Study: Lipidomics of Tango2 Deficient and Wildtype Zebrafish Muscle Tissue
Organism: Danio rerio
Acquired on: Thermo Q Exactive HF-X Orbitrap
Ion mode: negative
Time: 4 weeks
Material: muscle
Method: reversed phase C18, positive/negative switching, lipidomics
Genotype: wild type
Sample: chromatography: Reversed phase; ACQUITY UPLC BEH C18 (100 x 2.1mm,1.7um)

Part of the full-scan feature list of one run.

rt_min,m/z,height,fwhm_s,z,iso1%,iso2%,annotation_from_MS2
10.91,1464.105,3.4e6,8,1,119,54,
10.93,742.542,2.2e8,15,1,45,-,
10.93,792.580,5.3e7,6,1,45,13,
10.93,1490.121,1.4e7,6,1,88,41,
10.93,1516.135,1.3e7,7,1,97,38,
10.93,1566.165,4.9e6,6,1,106,55,
10.95,818.594,1.8e8,7,1,50,15,
10.95,758.573,9.5e7,7,1,45,13,C42H82NO8P [M-H]-
10.95,793.626,7.4e6,5,1,42,-,
10.95,853.648,6.6e6,7,1,67,-,
10.95,1592.189,6.1e6,6,1,113,51,
10.97,1034.689,1.6e7,6,1,73,24,
10.97,880.610,1.5e7,7,1,52,-,
10.99,620.528,1.1e7,7,1,41,10,
10.99,574.522,9.6e6,7,1,35,-,
10.99,974.667,5.1e6,5,1,55,-,
10.99,581.528,4.9e6,11,1,44,-,
10.99,800.564,4.8e6,7,1,61,-,
10.99,826.561,3.7e6,9,1,40,-,
11.01,774.547,3.9e8,6,1,51,-,
11.01,584.528,8.1e6,6,1,43,-,
11.01,538.522,6.6e6,6,1,33,-,
11.01,596.528,5.5e6,6,1,46,-,
11.01,550.522,5.4e6,6,1,32,-,
11.01,1534.123,4.2e6,6,1,87,60,
11.01,464.316,3.5e6,6,-,-,-,
11.03,1548.142,1.1e7,9,1,92,-,
11.03,1519.094,8.2e6,5,1,55,18,
11.03,842.534,5.5e6,6,1,48,-,
11.03,763.549,4.9e6,15,1,39,-,
11.03,1522.125,4.3e6,8,1,90,56,
11.05,1281.809,4.1e6,6,1,87,41,
11.05,686.515,3.4e6,15,1,45,16,
11.07,750.547,2.0e7,8,1,48,-,
11.07,439.417,9.9e6,6,1,29,-,
11.07,788.586,8.7e6,6,1,44,-,
11.07,728.562,4.2e6,8,1,49,-,
11.07,712.531,4.2e6,15,1,39,14,
11.09,1550.160,3.7e6,5,1,104,51,
11.14,776.562,1.2e8,8,1,52,-,
